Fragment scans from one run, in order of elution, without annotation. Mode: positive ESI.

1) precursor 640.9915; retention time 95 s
112.0394 272
274.9337 231
317.6973 281
395.9045 347
433.1684 231
500.0155 231
520.7856 248
538.0033 264
573.3977 272
602.0251 999

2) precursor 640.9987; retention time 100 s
232.9185 620
265.9135 465
295.1790 431
359.1036 482
444.0977 655
517.7601 637
541.9983 517
565.8620 500
602.0154 586
640.9967 999

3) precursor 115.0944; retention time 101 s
87.0873 223
96.0804 999
113.0339 191
115.0915 871

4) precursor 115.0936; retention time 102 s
113.9655 50
114.0626 121
114.0921 999
115.0381 59
115.0535 95
115.0930 254

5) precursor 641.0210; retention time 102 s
248.9131 585
248.9823 536
270.0099 975
271.0694 707
340.2279 682
350.0265 512
392.9292 999
564.9821 585
597.7571 853
602.0454 901

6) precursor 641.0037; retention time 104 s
300.9844 336
345.0304 269
345.9735 279
487.1844 279
538.0381 327
562.0356 269
581.3436 288
602.0114 577
618.9769 259
641.0054 999

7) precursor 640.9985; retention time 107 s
231.9807 525
269.9346 372
270.9842 406
290.8980 491
313.9199 593
391.9866 356
562.0079 474
582.7510 390
602.0236 999
603.0227 372

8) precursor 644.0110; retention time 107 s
309.9306 40
311.9457 37
349.0028 42
360.0213 40
487.1497 48
543.0190 38
602.0179 59
603.5702 44
641.0219 125
644.0112 999

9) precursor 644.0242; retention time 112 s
123.0075 263
280.9703 245
366.9211 263
433.0467 298
527.4736 263
540.0070 298
602.0260 333
641.0001 999
641.0703 245
641.4985 456

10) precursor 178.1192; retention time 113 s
114.9735 75
119.0462 179
125.9679 71
136.9294 71
154.0770 122
158.9601 40
167.0204 53
178.1218 999

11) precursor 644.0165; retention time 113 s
145.0595 123
186.9691 120
336.9182 117
406.4675 100
536.9956 106
595.2122 123
602.0283 134
603.0219 174
641.0156 171
644.0117 999

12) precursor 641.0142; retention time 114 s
156.9746 295
216.9169 243
317.1748 269
334.1158 243
341.0542 269
358.9119 235
459.0326 235
586.0207 304
602.0203 513
641.0072 999

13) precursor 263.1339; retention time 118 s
178.1386 96
187.9171 109
194.0710 83
226.1436 92
261.1288 999
261.1745 127

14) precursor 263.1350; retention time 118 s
199.9872 56
202.8911 33
214.0389 46
226.9300 44
261.0944 48
261.1307 999

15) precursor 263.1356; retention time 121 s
89.0222 177
89.0625 277
101.0573 192
132.0791 254
177.0014 192
184.0457 215
205.0876 231
258.0268 369
261.1268 999
263.1392 384

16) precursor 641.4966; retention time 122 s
225.9920 337
242.9476 372
254.0779 325
397.1547 314
407.0478 314
407.9360 407
435.9802 430
459.1078 395
532.7570 430
602.0256 999

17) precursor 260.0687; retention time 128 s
158.9438 707
168.9989 560
201.0481 682
235.9454 439
243.1283 609
251.0923 999

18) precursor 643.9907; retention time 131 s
97.0257 240
189.0426 318
221.1241 248
290.0012 256
357.2144 225
547.9939 232
550.5260 225
552.1704 271
641.0027 999
641.5033 263

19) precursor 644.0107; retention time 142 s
147.1185 82
284.1786 100
296.9611 79
372.9702 92
373.1007 77
396.1027 85
467.2665 85
541.2448 77
640.9968 140
644.0146 999

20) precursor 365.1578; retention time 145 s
84.9619 97
110.9735 104
182.0751 128
222.9900 97
271.0862 104
309.0536 114
363.0762 135
363.1282 118
363.1652 864
365.1589 999

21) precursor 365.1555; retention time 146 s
305.1577 118
363.1160 47
363.1621 999
363.2181 33
365.1588 380

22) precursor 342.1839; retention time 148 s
89.0620 306
103.0391 280
133.0846 378
147.0663 192
177.1111 384
187.1068 120
221.1408 158
239.1467 123
327.1997 999
328.2009 145

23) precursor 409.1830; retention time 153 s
206.0708 67
276.1036 86
283.2539 67
348.1491 67
349.1767 76
350.1580 74
350.8091 111
403.0457 83
407.1860 670
409.1830 999

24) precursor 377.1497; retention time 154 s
95.0847 42
129.0723 45
160.1138 42
172.0866 71
198.0614 56
243.0934 111
245.1338 44
375.1821 42
375.2203 43
377.1448 999

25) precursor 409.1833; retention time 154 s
349.1837 132
407.1886 999
409.1847 224

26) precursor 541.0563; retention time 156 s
156.0113 455
158.0047 43
271.0311 999
272.0345 119
273.0336 89

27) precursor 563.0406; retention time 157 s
156.0098 60
239.0799 53
293.0141 999
294.0170 236
295.0099 160
311.0296 64
329.0044 44
365.0680 42
380.9819 51
552.6319 58

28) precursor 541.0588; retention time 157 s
92.0466 49
156.0133 618
157.0127 55
171.0471 53
271.0332 999
271.1257 74
272.0324 194
273.0250 65
459.2784 89
539.2859 83

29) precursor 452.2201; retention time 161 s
85.1006 41
106.0630 38
185.0816 38
335.1685 36
362.8643 46
393.2099 567
394.2183 72
395.0693 41
417.4232 43
452.2161 999

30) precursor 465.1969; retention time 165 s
312.8827 30
345.0811 33
358.1154 35
403.9661 36
407.1408 37
407.1843 112
412.2216 32
423.2384 34
463.3065 37
465.1938 999

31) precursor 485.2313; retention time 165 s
295.1564 38
363.2036 67
412.6811 37
423.2268 178
424.2414 78
426.1410 36
467.2199 151
481.2559 61
482.2658 999
483.2692 410

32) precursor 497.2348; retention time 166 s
162.9703 53
189.1610 52
299.1245 62
307.9183 47
318.8776 47
336.9346 49
352.0750 46
418.9442 50
495.2326 301
497.2330 999

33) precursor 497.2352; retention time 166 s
437.2324 132
495.2414 999
497.2352 351

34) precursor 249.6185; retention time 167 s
126.0429 524
139.0554 999
161.0665 933
163.0276 933
183.0822 458
190.9370 508
205.0999 590
207.0599 966
227.0988 999
231.1331 540

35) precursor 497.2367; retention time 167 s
437.2352 122
495.2425 999
497.2379 129

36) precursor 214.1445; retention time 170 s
83.0850 152
95.0865 98
125.9865 95
126.0923 999
127.0952 178
131.9282 104
140.9970 104
143.9914 89
158.0140 146
214.1468 963

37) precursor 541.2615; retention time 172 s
481.2588 64
482.2689 42
539.1948 33
539.2641 999
541.2648 449

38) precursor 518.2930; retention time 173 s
87.0461 59
89.0597 254
103.0379 38
133.0858 533
147.0623 41
177.1124 175
309.1793 32
503.3073 999
504.3081 137

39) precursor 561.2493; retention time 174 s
240.0106 88
242.9792 79
277.2527 91
282.0998 82
323.2305 144
339.0606 85
410.0188 97
415.1685 105
516.7051 135
561.2489 999

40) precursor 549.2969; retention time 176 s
89.0595 999
133.0869 838
177.1118 557
191.0898 92
221.1413 158
459.2840 111
495.2461 99
531.2686 79
547.3323 862
549.2985 100

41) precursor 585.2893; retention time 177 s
251.9448 60
351.9654 45
373.0265 43
453.5524 41
525.2884 100
525.3465 49
538.2789 53
558.0134 75
583.2906 640
585.2930 999

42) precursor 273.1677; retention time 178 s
81.0712 68
101.9497 59
133.0832 70
149.0978 50
175.9670 50
197.1175 116
209.0755 81
264.0223 59
271.1486 55
273.1696 999

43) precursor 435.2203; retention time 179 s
166.0795 94
175.0770 103
177.0620 94
183.0588 116
286.0820 116
362.1477 141
374.9802 97
412.0443 106
423.1021 106
435.2216 999

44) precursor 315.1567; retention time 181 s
89.0615 140
133.0889 193
166.0911 197
183.0909 86
207.0551 150
233.0706 97
240.1116 118
251.0805 140
293.1453 134
315.1560 999

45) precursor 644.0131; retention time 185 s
87.0448 105
174.0935 95
347.1638 105
583.2953 215
584.3002 108
602.0219 105
613.1396 97
641.3048 999
642.3008 205
644.0127 305

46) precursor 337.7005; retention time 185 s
89.0575 725
120.0439 242
133.0858 999
166.0898 568
177.1098 294
183.0801 313
218.1022 326
233.0707 411
240.1145 424
262.1340 300

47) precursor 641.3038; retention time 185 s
174.1249 120
179.1224 144
319.1212 113
405.1914 124
428.1511 113
498.4180 120
518.2519 113
583.2905 364
602.0171 158
641.3052 999

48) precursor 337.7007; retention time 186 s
89.0590 999
133.0855 497
166.0887 598
175.0795 208
188.0960 304
232.1357 299
254.1458 193
315.1547 233
321.1255 228
329.1840 213

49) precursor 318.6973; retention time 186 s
80.0555 283
89.0590 999
102.0690 121
133.0871 515
155.0968 193
177.1091 322
178.1157 133
186.1150 236
196.0986 135
221.1364 180

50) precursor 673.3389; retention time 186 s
125.0971 63
213.1322 57
347.1506 70
557.2029 79
613.3250 82
615.3685 61
629.3298 63
639.2205 73
671.3440 999
673.3427 526

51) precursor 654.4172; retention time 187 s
89.0591 216
133.0854 360
177.1112 131
221.1407 53
309.1884 61
635.3853 260
636.3952 40
651.3602 35
652.4123 999
654.4087 96

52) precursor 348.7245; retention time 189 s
89.0581 999
120.0827 151
133.0841 732
134.0870 109
144.0751 135
166.0897 395
188.0999 186
199.1295 116
340.1966 116
347.1703 585

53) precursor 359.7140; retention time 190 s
89.0576 999
133.0851 260
144.0775 775
166.0893 375
177.1119 884
254.1445 242
329.1829 406
340.7099 303
351.2021 333
354.1375 236

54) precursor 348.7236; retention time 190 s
89.0601 999
102.0676 117
133.0856 577
150.1132 120
166.0949 125
168.1079 117
177.1103 272
199.1293 253
229.9266 114
347.2009 131

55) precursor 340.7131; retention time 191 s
80.0537 146
89.0593 999
102.0662 214
124.0802 289
133.0845 936
154.9775 136
155.0986 449
177.1109 197
221.1398 110
339.1777 139

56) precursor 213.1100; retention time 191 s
107.0689 65
111.0863 59
130.9678 54
133.0838 54
178.0388 58
182.0573 61
183.1445 77
190.0787 58
195.1426 110
213.1100 999

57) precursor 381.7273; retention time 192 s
89.0597 683
133.0867 999
166.0893 884
177.1092 329
210.1152 411
232.1310 354
276.1588 259
359.1836 300
373.2134 859
373.7241 280

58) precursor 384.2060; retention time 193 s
89.0583 109
90.0670 30
133.0875 128
144.0776 63
166.0885 59
177.1115 62
210.1189 44
373.2154 39
381.7015 74
384.2058 999

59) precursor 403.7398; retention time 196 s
89.0588 999
133.0850 514
144.0764 220
166.0925 343
177.1130 221
188.1034 549
210.1165 208
232.1302 145
254.1401 114
395.2278 418

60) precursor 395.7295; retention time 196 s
89.0600 999
90.0615 288
133.0879 534
144.0753 863
166.0905 620
177.1127 421
188.1019 395
199.1267 152
210.1194 167
232.1305 322

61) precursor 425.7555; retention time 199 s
89.0595 999
133.0850 542
166.0887 293
177.1136 214
188.1057 451
221.1373 182
232.1308 226
254.1459 307
276.1636 180
417.2391 649

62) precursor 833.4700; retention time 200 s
255.1596 26
415.0181 24
444.0019 23
512.1614 22
540.4954 22
605.0119 28
813.4905 29
829.5109 48
830.5237 53
833.4764 999

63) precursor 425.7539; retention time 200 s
80.0520 290
89.0591 999
133.0870 836
166.0915 302
173.0793 200
177.1066 236
188.1058 567
195.0918 322
320.1945 204
417.7379 330

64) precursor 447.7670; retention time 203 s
89.0598 778
133.0847 999
166.0926 789
177.1126 865
188.1042 232
193.0481 239
210.1161 546
232.1319 358
428.2664 376
439.2520 590

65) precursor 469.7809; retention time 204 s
89.0593 999
133.0871 683
166.0916 510
177.1107 252
210.1160 587
221.1402 290
254.1457 288
276.1558 337
461.2629 916
461.7687 317

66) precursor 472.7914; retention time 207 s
80.0556 58
87.0423 88
89.0590 628
90.0642 77
133.0859 999
146.0941 93
155.1002 225
177.1117 552
199.1249 129
221.1376 170

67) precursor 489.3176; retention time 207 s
89.0597 860
117.0931 206
133.0834 999
177.1110 338
199.1268 235
221.1342 343
232.1297 304
472.3038 201
481.2971 208
483.2826 769

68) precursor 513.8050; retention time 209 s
89.0604 999
133.0882 788
144.0785 309
166.0929 317
177.1073 368
210.1178 249
502.8181 217
505.3010 555
505.7904 517
506.3005 330

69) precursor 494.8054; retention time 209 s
89.0589 963
102.0665 141
131.0698 95
133.0855 999
155.1019 351
177.1126 437
199.1257 343
221.1416 306
243.1495 95
483.7820 98

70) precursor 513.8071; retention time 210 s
89.0603 999
133.0869 997
177.1123 353
188.1050 295
210.1187 467
221.1362 370
502.8144 366
505.2937 967
505.7928 467
513.8052 381

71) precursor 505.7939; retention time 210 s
89.0595 999
133.0855 782
144.0779 203
166.0886 223
177.1133 238
188.1042 173
210.1204 220
221.1362 272
232.1294 225
265.1676 215

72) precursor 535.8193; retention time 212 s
89.0590 972
133.0854 905
166.0911 882
177.1146 778
188.1051 530
210.1193 553
276.1585 681
527.3084 932
527.8081 480
535.8198 999

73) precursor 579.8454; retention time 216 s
89.0594 628
133.0853 646
177.1124 668
193.0516 504
568.8486 335
569.3536 339
571.3339 999
571.8360 303
577.3672 301
579.8454 658

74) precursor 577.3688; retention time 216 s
89.0583 999
133.0858 770
177.1119 278
193.0505 229
221.1359 201
560.3406 219
568.8478 288
569.3504 251
571.3417 547
571.8231 231

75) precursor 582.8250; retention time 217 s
89.0591 430
133.0841 319
177.1125 203
276.1628 139
571.3340 212
571.8344 227
579.3134 155
579.8388 275
580.8584 116
582.8250 999

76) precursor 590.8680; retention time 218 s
89.0599 498
133.0867 999
144.0780 196
177.1127 546
199.1285 140
221.1391 188
243.1485 135
254.1438 139
265.1626 152
589.3027 280

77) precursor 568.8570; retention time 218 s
89.0582 541
124.0809 137
133.0872 999
144.0778 195
166.0936 247
177.1135 649
188.1015 205
221.1359 181
265.1676 142
567.3087 137

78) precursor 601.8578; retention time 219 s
89.0595 714
133.0871 841
144.0786 278
177.1098 248
221.1410 255
590.8698 283
593.3426 531
594.3492 298
599.8887 240
601.8557 999

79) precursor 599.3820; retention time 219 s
89.0595 999
133.0847 730
166.0917 255
177.1113 517
232.1316 300
254.1439 351
590.8672 661
593.3464 510
593.8505 327
599.3750 355

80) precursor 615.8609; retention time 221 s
89.0602 999
133.0858 768
134.0903 160
177.1121 731
210.1167 252
232.1324 179
254.1399 162
298.1627 175
612.8790 192
613.3538 181

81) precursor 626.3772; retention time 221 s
89.0595 169
133.0850 164
155.0999 65
177.1122 103
221.1381 113
541.0033 63
623.0321 999
623.8785 85
624.0331 261
624.3741 86

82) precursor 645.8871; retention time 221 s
89.0587 704
133.0847 768
144.0768 246
177.1130 430
634.9071 309
637.3727 290
637.8704 354
643.9141 267
644.0089 210
645.8838 999

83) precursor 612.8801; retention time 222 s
89.0589 999
133.0854 819
166.0911 227
177.1125 550
301.1544 200
344.1725 392
468.2529 530
469.2489 229
593.3313 580
611.3442 799

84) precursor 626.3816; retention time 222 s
89.0589 135
133.0849 195
177.1129 128
199.1251 74
221.1416 57
243.1510 62
622.0253 51
623.0315 999
623.8804 57
624.0321 315

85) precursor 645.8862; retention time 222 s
89.0606 717
133.0877 850
144.0789 372
221.1391 270
634.8893 290
635.3889 270
637.3752 547
637.8760 300
643.4092 367
645.8799 999

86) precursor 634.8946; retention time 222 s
89.0590 878
133.0874 999
144.0751 152
166.0901 181
177.1137 477
254.1455 302
265.1640 186
276.1534 195
317.7065 195
633.3429 181

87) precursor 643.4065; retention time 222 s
89.0594 999
133.0847 575
144.0771 362
177.1123 733
265.1642 387
634.8977 687
635.3960 470
637.3705 603
637.8796 395
643.4151 662

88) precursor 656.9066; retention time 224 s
89.0596 999
131.0755 138
133.0856 619
144.0771 175
177.1106 353
178.1194 118
221.1387 232
298.1698 141
655.3517 232
656.9162 200

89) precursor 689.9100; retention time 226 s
89.0599 746
133.0870 999
177.1149 427
221.1357 348
287.1785 345
298.1708 214
679.4241 237
687.4288 631
687.9302 279
689.9140 946

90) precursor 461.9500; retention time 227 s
80.0540 263
89.0593 922
102.0675 480
124.0800 455
133.0847 999
146.0933 261
155.0972 198
168.1079 248
177.1134 623
199.1288 261

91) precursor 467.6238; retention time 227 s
87.0453 296
89.0602 999
102.0685 250
124.0804 706
133.0850 826
146.0953 319
166.0890 247
177.1135 635
199.1218 225
221.1365 348

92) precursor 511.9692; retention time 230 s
89.0583 487
102.0684 132
124.0797 236
133.0859 999
144.0778 397
155.1036 179
166.0919 183
177.1116 548
210.1213 130
221.1406 351

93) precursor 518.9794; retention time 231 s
80.0546 439
89.0576 627
133.0867 999
144.0778 508
166.0908 389
177.1120 740
199.1331 308
210.1177 372
221.1370 433
265.1709 302

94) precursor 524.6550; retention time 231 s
89.0589 477
90.0627 295
117.0930 182
133.0867 999
135.1044 175
144.0762 216
166.0894 278
177.1130 175
188.1055 419
518.9848 251

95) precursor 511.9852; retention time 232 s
80.0534 280
89.0576 522
102.0689 235
124.0805 332
133.0878 999
144.0766 229
168.1090 366
177.1118 685
215.1289 158
221.1343 256

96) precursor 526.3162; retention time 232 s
89.0599 916
124.0821 283
133.0857 999
144.0733 287
155.0993 339
166.0894 328
177.1117 926
199.1265 467
221.1403 463
232.1316 360

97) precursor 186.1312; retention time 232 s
83.0858 65
89.0415 60
99.0628 102
127.0960 183
145.1048 327
163.0884 45
163.1153 999
164.1206 60
181.1182 49
186.1313 246

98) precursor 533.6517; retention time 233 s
89.0595 455
102.0685 148
133.0836 544
144.0771 209
155.1053 188
177.1129 999
188.0993 344
199.1230 206
221.1421 209
232.1285 166

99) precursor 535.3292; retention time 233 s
89.0608 999
124.0810 669
133.0865 979
144.0744 296
146.0944 358
155.1004 349
177.1128 869
221.1377 336
243.1499 343
254.1393 225

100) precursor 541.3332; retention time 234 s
89.0588 991
124.0776 203
133.0876 999
144.0742 282
155.1030 455
177.1105 330
188.1056 180
189.1123 175
254.1371 224
270.8436 262

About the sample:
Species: Homo sapiens
Instrument: maXis
Study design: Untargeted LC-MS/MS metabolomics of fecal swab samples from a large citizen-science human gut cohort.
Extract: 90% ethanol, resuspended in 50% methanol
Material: feces
Clinical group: healthy
Project: AmericanGut3K dataset
Repository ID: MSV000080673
